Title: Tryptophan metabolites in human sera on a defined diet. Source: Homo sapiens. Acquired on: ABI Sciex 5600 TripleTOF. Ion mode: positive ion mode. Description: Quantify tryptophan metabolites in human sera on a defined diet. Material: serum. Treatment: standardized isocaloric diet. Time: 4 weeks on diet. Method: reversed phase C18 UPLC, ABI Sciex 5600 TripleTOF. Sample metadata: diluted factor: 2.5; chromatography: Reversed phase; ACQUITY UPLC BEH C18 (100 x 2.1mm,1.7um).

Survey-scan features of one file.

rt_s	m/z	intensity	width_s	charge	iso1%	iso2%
734	177.072	8.4e2	7	-	-	-
736	54.012	1.5e4	21	-	-	-
736	334.272	7.5e3	18	1	23	-
736	294.275	2.8e3	18	-	-	-
736	312.287	2.3e3	16	-	-	-
736	403.312	1.4e3	12	-	-	-
736	389.321	1.3e3	12	-	-	-
736	297.201	6.7e2	30	1	21	-
738	415.278	8.6e2	9	-	-	-
741	397.265	4.2e3	16	1	21	-
741	350.271	2.8e3	23	-	-	-
741	357.267	2.6e3	14	-	-	-
741	447.344	9.7e2	18	-	-	-
741	462.335	7.6e2	14	-	-	-
741	323.218	7.5e2	21	-	-	-
748	229.167	5.7e3	11	-	-	-
748	425.264	3.9e3	21	-	-	-
748	329.269	2.6e3	14	-	-	-
748	332.256	1.4e3	21	-	-	-
748	253.168	1.3e3	16	-	-	-
748	310.272	9.3e2	21	-	-	-
748	251.152	9.0e2	16	-	-	-
748	213.169	6.5e2	16	-	-	-
750	276.223	1.3e3	21	-	-	-
750	242.237	1.2e3	16	-	-	-
750	264.222	1.0e3	14	-	-	-
750	483.352	7.7e2	16	-	-	-
752	325.234	1.8e4	7	1	23	-
752	429.297	1.0e4	9	1	24	-
752	469.295	8.7e3	9	1	5	4
752	457.332	1.1e3	9	-	-	-
752	464.340	6.8e2	9	-	-	-
754	285.236	1.3e4	7	-	-	-
754	414.348	1.9e3	11	-	-	-
754	450.375	1.4e3	14	-	-	-
754	473.332	1.3e3	12	-	-	-
754	339.308	6.7e2	23	-	-	-
757	334.272	8.1e3	9	-	-	-
757	294.274	4.7e3	9	-	-	-
757	312.287	2.3e3	9	1	25	-
757	281.203	9.5e2	14	-	-	-
757	352.284	8.4e2	41	-	-	-
761	339.215	2.8e4	9	-	-	-
761	257.201	4.0e3	9	1	16	-
761	349.029	1.6e3	9	-	-	-
761	364.323	8.7e2	18	-	-	-
761	319.225	7.0e2	9	-	-	-
764	209.138	3.6e3	7	-	-	-
766	439.281	1.5e4	9	-	-	-
766	483.312	1.1e4	9	1	24	4
766	443.315	9.8e3	9	1	26	-
766	378.284	9.5e3	9	1	21	-
766	229.167	6.8e3	9	-	-	-
766	311.217	6.0e3	9	1	16	-
766	417.296	5.2e3	9	-	-	-
766	251.154	4.6e3	7	-	-	-
766	411.282	2.9e3	9	-	-	-
766	243.184	2.6e3	11	-	-	-
766	371.285	2.6e3	9	-	-	-
766	316.319	2.0e3	14	-	-	-
766	389.305	1.6e3	16	-	-	-
766	461.328	1.5e3	23	1	49	-
766	271.220	9.7e2	11	-	-	-
766	262.281	7.6e2	9	-	-	-
768	286.174	6.6e3	14	1	31	-
768	342.317	6.1e3	34	2	50	-
768	308.159	4.0e3	7	1	24	-
768	241.205	1.9e3	18	-	-	-
768	324.325	1.2e3	14	-	-	-
768	184.091	1.1e3	39	-	-	-
771	383.282	8.2e4	7	-	-	-
773	338.304	2.5e3	12	-	-	-
773	252.258	1.1e3	16	1	18	-
773	280.293	7.7e2	14	-	-	-
775	356.392	3.6e3	7	-	-	-
775	461.360	2.0e3	9	-	-	-
775	298.306	2.0e3	14	1	27	-
775	417.330	1.7e3	9	1	23	-
775	462.356	7.2e2	11	-	-	-
775	332.257	7.0e2	12	-	-	-
777	292.258	1.8e3	23	1	33	-
777	343.321	1.5e3	51	2	28	-
777	478.383	1.0e3	23	-	-	-
777	290.240	7.4e2	18	-	-	-
780	239.187	1.2e3	14	-	-	-
780	278.239	1.1e3	9	-	-	-
780	371.360	1.0e3	55	-	-	-
780	268.255	7.1e2	23	-	-	-
780	297.293	6.9e2	32	-	-	-
780	375.331	6.8e2	21	-	-	-
782	299.254	3.6e3	11	-	-	-
782	339.252	3.3e3	11	1	35	-
782	256.254	2.2e3	14	1	21	-
782	267.186	2.1e3	11	-	-	-
782	453.296	1.9e3	9	-	-	-
782	431.311	1.4e3	9	-	-	-
782	171.117	1.0e3	14	-	-	-
782	227.187	7.4e2	9	-	-	-
782	295.222	7.4e2	11	-	-	-
782	195.158	7.3e2	11	-	-	-
782	432.316	7.3e2	11	-	-	-
784	415.259	2.0e4	11	-	-	-
784	497.330	1.6e4	9	1	26	6
784	437.244	1.3e4	16	-	-	-
784	457.333	1.3e4	9	1	24	-
784	492.373	1.6e3	11	1	35	-
784	67.033	6.6e2	18	-	-	-
787	336.288	5.4e3	34	1	30	-
787	195.121	5.0e3	9	1	6	-
787	167.087	4.5e3	9	1	5	-
787	296.291	3.4e3	23	-	-	-
787	314.304	3.0e3	9	1	28	-
787	357.341	1.2e3	11	-	-	-
787	122.107	1.1e3	67	-	-	-
787	399.817	7.9e2	9	-	-	-
787	281.278	7.0e2	32	-	-	-
789	426.405	1.8e4	7	-	-	-
789	425.301	3.0e3	9	1	23	-
789	186.203	1.2e3	9	-	-	-
789	447.327	1.1e3	9	-	-	-
789	469.342	9.5e2	23	-	-	-
789	249.209	8.2e2	16	-	-	-
791	475.345	2.0e3	14	-	-	-
791	353.231	1.4e3	14	-	-	-
791	403.295	1.1e3	7	-	-	-
791	381.278	1.0e3	18	-	-	-
791	439.317	9.0e2	14	-	-	-
791	421.269	7.4e2	9	-	-	-
794	279.280	1.5e3	23	-	-	-
794	325.234	1.2e3	18	-	-	-
794	362.307	7.5e2	18	-	-	-
794	322.308	6.5e2	21	-	-	-
796	380.299	2.6e4	7	-	-	-
796	397.301	3.9e3	9	1	25	8
796	339.251	1.0e3	14	-	-	-
798	427.318	1.6e4	7	-	-	-
798	471.350	7.9e3	9	-	-	-
798	489.362	4.9e3	14	1	37	-
798	478.349	9.9e2	21	-	-	-
800	468.361	1.0e5	14	1	26	-
800	257.202	2.2e4	7	-	-	-
800	278.277	8.8e3	18	-	-	-
800	318.275	7.7e3	18	1	21	-
800	279.187	7.0e3	7	-	-	-
800	491.352	4.8e3	16	-	-	-
800	401.262	2.0e3	11	-	-	-
800	296.326	1.9e3	16	1	29	-
800	261.248	1.3e3	21	-	-	-
800	171.117	1.3e3	9	-	-	-
800	461.344	1.2e3	9	-	-	-
800	446.331	1.0e3	16	-	-	-
800	239.189	9.3e2	7	-	-	-
800	271.291	7.2e2	39	1	19	-
803	476.351	2.6e3	14	2	33	-
803	475.377	2.2e3	9	-	-	-
803	498.366	1.6e3	11	2	44	-
803	473.871	8.0e2	11	2	61	-
803	483.351	7.6e2	14	-	-	-
803	465.358	6.8e2	14	2	48	-
805	439.317	1.3e3	9	-	-	-
805	417.332	9.4e2	11	-	-	-
805	275.191	6.7e2	11	-	-	-
807	432.319	2.4e3	12	2	40	-
807	454.335	2.2e3	14	2	47	-
807	429.422	1.6e3	9	-	-	-
807	331.299	1.4e3	14	1	25	-
807	431.348	1.1e3	21	-	-	-
807	270.272	9.9e2	9	-	-	-
807	421.326	8.4e2	12	-	-	-
807	429.841	8.2e2	14	-	-	-
807	451.856	8.1e2	9	2	76	-
807	399.312	8.0e2	14	1	34	-
807	443.343	7.8e2	14	-	-	-
810	294.274	6.2e3	9	1	27	-
810	316.259	5.4e3	9	1	24	-
810	334.271	3.3e3	9	1	25	-
810	413.184	2.5e3	7	-	-	-
810	410.303	2.0e3	14	2	42	-
810	388.289	1.2e3	12	2	28	-
810	312.287	9.2e2	23	-	-	-
812	271.234	2.9e3	9	-	-	-
812	307.296	2.9e3	16	1	27	-
812	369.214	8.0e2	12	-	-	-
812	375.331	7.3e2	14	-	-	-
812	367.249	7.0e2	12	-	-	-
814	494.381	6.5e4	7	1	29	-
814	485.366	6.1e4	7	1	28	-
814	280.293	3.9e4	21	1	23	2
814	320.291	1.9e4	21	1	21	2
814	263.264	6.2e3	21	-	-	-
814	437.263	4.1e3	12	-	-	-
814	415.279	2.5e3	9	-	-	-
814	481.335	1.4e3	7	-	-	-
814	229.166	1.2e3	9	-	-	-
814	451.319	9.1e2	9	-	-	-
814	453.298	8.6e2	9	-	-	-
817	412.321	1.2e3	9	-	-	-
817	353.270	9.5e2	9	-	-	-
819	478.348	7.2e3	11	1	25	-
819	413.313	3.0e3	21	1	42	-
819	336.287	2.0e3	11	-	-	-
819	339.251	1.1e3	11	-	-	-
819	483.863	1.1e3	9	-	-	-
819	480.881	1.0e3	9	2	77	-
819	472.367	8.8e2	9	2	43	-
819	337.302	6.9e2	16	-	-	-
821	461.345	1.9e3	14	2	44	-
821	450.351	8.3e2	11	2	42	-
821	458.865	7.6e2	11	-	-	-
823	482.379	6.4e4	9	-	-	-
823	228.219	4.8e3	14	1	16	-
823	408.354	4.6e3	11	1	24	-
823	244.216	2.5e3	14	1	15	-
823	453.335	1.4e3	7	-	-	-
823	221.197	1.0e3	11	-	-	-
823	250.204	9.7e2	11	-	-	-
823	362.342	7.5e2	9	-	-	-
826	245.252	2.2e3	23	1	20	-
826	226.203	1.8e3	14	1	15	-
826	439.329	1.6e3	23	2	45	-
826	257.253	1.3e3	9	-	-	-
826	264.268	1.2e3	21	1	14	-
826	211.190	8.0e2	14	-	-	-
826	209.174	8.0e2	14	-	-	-
826	428.335	7.1e2	11	2	47	-
826	227.187	6.9e2	14	-	-	-
826	436.851	6.9e2	14	2	51	-
828	478.347	4.0e4	9	1	23	-
828	499.383	2.6e3	7	-	-	-
830	279.677	2.4e3	7	-	-	-
833	282.308	9.8e2	14	-	-	-
835	395.296	1.3e3	9	2	43	-
835	278.277	1.1e3	23	-	-	-
835	373.282	9.8e2	14	-	-	-
835	471.344	7.4e2	16	-	-	-
837	496.396	2.2e5	9	1	33	7
837	369.393	2.0e4	92	1	33	-
837	379.250	1.2e3	11	-	-	-
837	479.384	9.3e2	25	-	-	-
837	277.245	9.1e2	11	-	-	-
837	295.258	8.6e2	9	-	-	-
837	357.267	6.6e2	21	-	-	-
840	296.290	4.6e4	9	1	19	-
840	318.275	2.6e4	16	1	18	-
840	279.262	3.6e3	25	1	13	-
840	490.370	2.4e3	14	2	53	-
840	56.053	1.4e3	64	-	-	-
840	487.890	1.1e3	11	-	-	-
840	425.333	1.1e3	23	-	-	-
842	367.285	3.8e3	14	-	-	-
842	468.353	2.5e3	11	2	44	-
842	235.192	1.6e3	9	-	-	-
842	465.874	1.2e3	14	2	50	-
842	334.286	9.1e2	23	-	-	-
842	447.335	7.3e2	11	-	-	-
842	236.193	7.0e2	18	-	-	-
844	451.282	7.6e3	7	1	19	6
844	429.297	6.5e3	7	-	-	-
844	457.360	1.0e3	11	2	43	-
844	446.840	8.3e2	7	-	-	-
846	353.269	1.4e3	9	-	-	-
846	435.345	7.0e2	11	-	-	-
849	496.396	1.5e5	9	-	-	-
849	454.344	2.5e3	7	1	28	-
849	478.384	1.7e3	12	-	-	-
849	267.677	1.5e3	7	2	37	-
851	497.399	1.0e5	7	1	24	-
853	476.351	1.5e3	7	-	-	-
853	424.322	1.3e3	14	2	62	-
853	365.177	1.0e3	9	-	-	-
856	465.299	1.9e4	14	-	-	-
856	443.314	9.7e3	7	1	26	-
856	445.364	2.4e3	14	-	-	-
856	401.332	1.9e3	9	-	-	-
856	281.279	1.8e3	14	1	19	-
856	402.306	7.9e2	11	2	50	-
856	461.342	7.8e2	11	-	-	-
858	320.291	1.1e4	11	-	-	-
858	298.306	7.9e3	11	1	21	-
860	335.162	1.1e4	9	-	-	-
860	313.178	2.5e3	16	-	-	-
860	205.106	2.4e3	9	1	16	-
860	149.036	1.4e3	9	-	-	-
860	486.386	1.1e3	16	2	50	-
860	319.278	9.9e2	16	-	-	-
860	494.899	8.3e2	16	2	81	-
860	485.369	6.6e2	9	-	-	-
863	284.325	8.4e4	14	1	22	2
863	480.365	1.7e3	21	-	-	-
863	219.196	1.4e3	9	-	-	-
865	481.368	2.6e3	11	1	36	-
867	481.403	3.9e3	7	-	-	-
867	497.378	1.6e3	12	2	50	-
867	439.351	1.1e3	12	-	-	-
869	482.415	1.4e4	7	-	-	-
869	475.362	1.4e3	21	2	54	-
872	320.291	1.4e4	12	1	20	-
872	280.294	1.0e4	12	1	26	-
872	308.328	5.2e3	16	1	23	-
872	301.174	3.7e3	9	1	18	-
872	445.346	3.3e3	7	1	30	-
872	263.265	1.5e3	12	1	19	-
872	149.037	1.2e3	9	-	-	-
872	453.346	8.7e2	16	2	35	-
874	348.326	2.5e3	14	-	-	-
874	449.341	7.1e2	28	1	35	-
876	413.314	4.3e3	39	1	24	-
876	395.265	8.0e2	14	-	-	-
879	368.467	1.6e4	9	-	-	-
879	479.317	1.3e4	9	1	30	-
879	457.332	5.9e3	9	1	24	-
879	257.275	3.1e3	11	1	24	-
879	346.310	3.1e3	21	1	28	-
879	474.360	2.4e3	9	-	-	-
879	465.335	1.7e3	9	-	-	-
879	425.338	1.6e3	9	1	33	-
879	371.400	1.1e3	133	-	-	-
879	252.259	9.9e2	16	-	-	-
879	239.262	8.2e2	9	-	-	-
879	279.262	8.0e2	11	-	-	-
883	464.367	1.6e3	9	1	31	-
888	479.317	2.1e4	7	1	27	7
888	457.332	1.3e4	7	-	-	-
888	474.361	2.9e3	7	-	-	-
888	459.339	6.9e2	16	-	-	-
892	228.255	7.7e3	7	1	22	-
892	324.325	4.8e3	21	1	24	-
895	60.048	1.5e3	48	-	-	-
895	212.186	1.4e3	11	-	-	-
895	197.174	1.2e3	14	-	-	-
895	407.286	1.2e3	11	-	-	-
895	493.394	7.6e2	16	2	33	-
895	306.276	7.1e2	16	-	-	-
895	252.184	6.8e2	11	-	-	-
897	478.384	1.5e3	14	1	21	21
897	410.810	1.2e3	44	2	66	-
897	122.107	9.7e2	48	-	-	-
897	485.362	7.4e2	21	-	-	-
897	283.254	7.3e2	7	-	-	-
899	352.285	7.4e3	9	1	20	4
899	172.150	2.4e3	9	-	-	-
899	155.121	1.8e3	14	-	-	-
899	306.273	1.1e3	11	-	-	-
899	109.110	9.8e2	9	-	-	-
899	312.287	6.9e2	7	-	-	-
902	346.310	1.3e3	11	-	-	-
904	482.371	8.7e2	18	2	42	-
911	493.334	1.4e4	7	1	29	-
911	471.350	7.2e3	7	1	30	-
911	488.379	2.3e3	9	1	30	-
913	172.149	1.8e3	9	-	-	-
913	278.277	9.3e2	16	-	-	-
913	109.110	8.6e2	7	-	-	-
915	254.275	1.3e4	9	1	22	2
915	352.284	3.7e3	7	-	-	-
915	194.134	1.3e3	7	-	-	-
915	401.336	8.1e2	11	-	-	-
918	293.316	3.0e3	16	1	30	-
918	309.364	1.5e3	11	-	-	-
918	409.301	1.5e3	9	-	-	-
918	332.329	1.4e3	16	-	-	-
918	333.318	1.1e3	14	-	-	-
918	275.303	8.1e2	16	1	23	-
920	310.344	1.1e5	18	1	28	5
920	416.364	1.1e3	9	-	-	-
922	315.209	8.4e2	7	-	-	-
925	309.237	1.5e3	12	1	21	-
927	482.380	8.3e3	7	1	26	-
929	254.275	7.7e3	9	1	18	-
934	399.318	1.4e3	7	-	-	-
936	247.268	2.8e3	16	1	27	-
936	266.284	2.7e3	16	1	18	-
936	421.304	2.5e3	7	-	-	-
936	473.400	1.7e3	9	-	-	-
936	429.367	1.4e3	9	1	26	-
936	227.224	8.3e2	14	-	-	-
936	185.172	8.2e2	16	-	-	-
936	385.337	7.7e2	11	-	-	-
938	199.189	6.8e2	16	1	18	-
941	283.294	1.6e4	16	1	21	3
941	213.206	8.8e2	21	1	23	-
943	265.281	1.2e4	16	-	-	-
943	242.273	3.6e3	9	-	-	-
943	348.326	2.0e3	9	-	-	-
943	326.341	1.7e3	9	1	22	-
943	349.326	8.0e2	16	-	-	-
948	280.293	5.3e4	9	1	21	-
948	485.366	7.6e3	9	1	24	-
948	263.265	6.7e3	9	1	20	-
948	449.200	1.7e3	11	1	15	-
948	245.252	1.7e3	9	-	-	-
948	469.442	8.2e2	14	1	39	-
950	56.053	1.2e3	62	-	-	-
950	308.329	9.6e2	16	-	-	-
952	341.305	7.2e2	9	-	-	-
952	385.336	6.5e2	9	-	-	-
957	466.382	1.4e3	7	-	-	-
961	280.293	7.9e4	14	1	24	2
961	263.265	9.4e3	14	1	20	-
966	310.344	1.7e4	18	1	21	3
